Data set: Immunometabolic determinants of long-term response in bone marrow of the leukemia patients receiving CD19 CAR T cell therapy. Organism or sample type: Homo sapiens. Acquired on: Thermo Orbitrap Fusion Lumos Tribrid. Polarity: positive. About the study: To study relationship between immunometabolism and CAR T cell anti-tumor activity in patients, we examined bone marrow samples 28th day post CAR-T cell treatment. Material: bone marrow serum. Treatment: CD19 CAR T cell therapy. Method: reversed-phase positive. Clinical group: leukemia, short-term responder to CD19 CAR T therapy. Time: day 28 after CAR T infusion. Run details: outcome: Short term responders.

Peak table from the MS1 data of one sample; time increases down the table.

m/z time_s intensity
144.1019 74 2.8e7
355.0113 76 7.5e6
293.0982 77 1.0e9
160.0604 77 3.5e7
371.1011 77 1.8e7
132.0655 77 1.6e7
247.0925 77 9.2e6
235.0926 78 3.0e7
189.0870 78 1.1e7
126.1365 82 9.2e8
127.1395 82 5.3e7
125.1305 83 1.7e7
118.0862 83 1.3e8
337.0146 86 2.3e7
192.1594 87 1.3e7
130.0862 87 8.3e6
204.1229 89 1.5e8
169.0356 89 2.1e8
150.0583 89 8.7e7
288.1894 89 7.2e7
270.1787 89 5.9e7
130.0862 89 3.9e7
133.0317 89 3.0e7
123.0552 89 1.8e7
280.1390 89 1.6e7
262.1285 89 1.5e7
505.0428 89 1.0e7
137.0457 90 7.9e7
229.1548 90 1.3e7
371.0200 91 9.5e6
219.0414 93 5.7e7
214.0859 94 1.7e7
202.1801 94 1.3e7
215.0162 94 1.3e7
153.0407 97 1.6e7
229.1548 97 1.4e7
119.0491 99 9.7e6
182.0812 100 2.2e8
136.0757 100 6.6e7
165.0546 100 6.2e7
123.0440 100 2.7e7
130.0498 100 2.4e7
147.0441 100 1.5e7
153.0407 101 3.9e7
243.0547 104 1.4e7
307.0382 108 8.5e6
132.1019 113 7.2e7
132.1019 124 2.3e8
133.1049 124 1.5e7
245.0704 142 1.8e7
153.0659 149 1.5e7
259.0496 160 1.7e7
116.9662 238 7.2e6
121.0842 243 1.2e7
121.0842 248 5.5e7
120.0808 250 8.5e7
167.0895 251 2.2e8
166.0865 251 1.5e8
121.0840 251 1.3e8
120.0810 251 8.4e7
122.0873 252 9.7e6
371.1012 252 2.3e7
355.0700 252 7.6e6
116.9662 256 7.8e6
116.9661 267 8.6e6
116.9661 274 8.9e6
116.9662 279 8.1e6
116.9661 284 8.8e6
139.9822 303 3.0e7
532.8577 306 7.8e6
459.8036 311 1.5e7
459.6031 311 1.3e7
460.0039 311 9.9e6
574.5024 311 7.7e6
574.2516 311 7.2e6
573.2731 313 8.1e6
477.8955 313 7.4e6
241.0703 327 1.4e8
481.1321 327 2.2e7
242.0676 327 1.1e7
152.0706 330 1.9e7
195.1227 337 9.9e6
217.1047 337 8.2e6
241.0700 337 5.1e7
319.1153 337 1.4e7
188.0706 346 3.9e8
205.0971 346 2.2e8
146.0600 346 3.2e7
144.0807 346 2.1e7
118.0650 346 1.7e7
159.0916 346 1.4e7
132.0807 346 9.2e6
170.0599 346 9.0e6
185.1286 348 9.6e6
181.0721 351 1.4e7
363.1415 352 8.8e6
239.1490 355 8.7e6
126.0917 359 1.5e8
193.0953 359 4.0e7
171.1133 359 3.3e7
559.8072 359 2.9e7
154.0867 359 2.9e7
559.5565 359 2.6e7
447.8470 359 1.0e7
448.0474 359 9.6e6
560.3085 359 9.6e6
745.7397 359 9.4e6
279.0462 359 8.5e6
448.2479 359 7.9e6
378.2083 360 3.2e7
493.5831 360 9.4e6
449.7353 363 1.3e7
402.0538 364 8.3e6
527.7822 366 1.0e7
527.5315 366 8.1e6
763.2213 368 1.3e7
763.0543 368 9.9e6
114.0913 368 8.0e6
763.5553 368 7.2e6
520.7807 369 2.5e7
520.5300 369 2.3e7
693.7041 369 1.1e7
130.1590 369 7.6e6
590.0328 371 3.4e7
589.7822 371 2.6e7
590.5340 371 1.1e7
345.1845 372 1.7e7
291.1454 373 5.2e7
737.2048 374 2.4e7
737.0380 374 1.9e7
737.5389 374 1.3e7
884.4433 374 1.3e7
884.6440 374 1.0e7
884.2430 374 9.6e6
736.8709 374 7.7e6
667.3052 375 2.0e7
195.0877 377 2.6e7
651.0061 377 1.3e7
603.7911 379 2.0e7
632.3018 380 1.7e7
675.8176 380 1.3e7
768.8495 381 2.0e7
743.3415 383 5.7e7
733.3310 384 9.2e7
236.1779 384 2.2e7
235.1809 385 4.1e9
445.2424 385 3.3e7
257.1623 385 7.2e6
428.0691 387 2.0e7
172.0968 387 9.6e6
384.0794 387 8.7e6
126.0913 387 7.7e6
808.8328 390 3.8e7
840.7595 391 4.0e7
254.0594 393 1.0e7
430.0915 394 1.6e7
543.3031 395 1.6e7
312.0651 398 1.6e7
264.1595 402 8.4e6
416.0696 408 8.1e6
761.3824 413 2.9e7
381.1951 413 9.3e6
543.9471 423 9.9e6
698.7864 427 2.1e7
645.5643 429 1.2e8
645.3138 429 8.1e7
860.0816 429 4.9e7
646.0649 429 4.4e7
226.0789 429 1.4e7
254.0599 435 5.0e8
186.2217 435 6.5e7
276.0413 435 6.0e7
747.0425 435 1.1e7
808.0484 439 1.8e7
202.2165 440 1.1e7
384.0826 443 1.8e8
200.0376 443 2.6e7
138.0549 443 1.0e7
296.0702 443 1.2e8
882.4110 447 1.8e7
934.3169 447 1.1e7
835.9691 447 9.6e6
882.4668 447 7.7e6
794.3208 447 7.6e6
756.3534 447 7.2e6
934.1403 448 1.6e7
882.2994 448 1.2e7
835.8631 448 1.2e7
836.0223 448 1.1e7
882.3549 448 1.1e7
794.2208 448 1.1e7
934.1989 448 1.0e7
992.3986 448 9.6e6
835.9169 448 9.4e6
992.5235 448 9.4e6
934.2588 448 9.3e6
934.0819 448 9.2e6
794.4217 448 8.6e6
992.5865 448 8.4e6
1058.5580 448 8.3e6
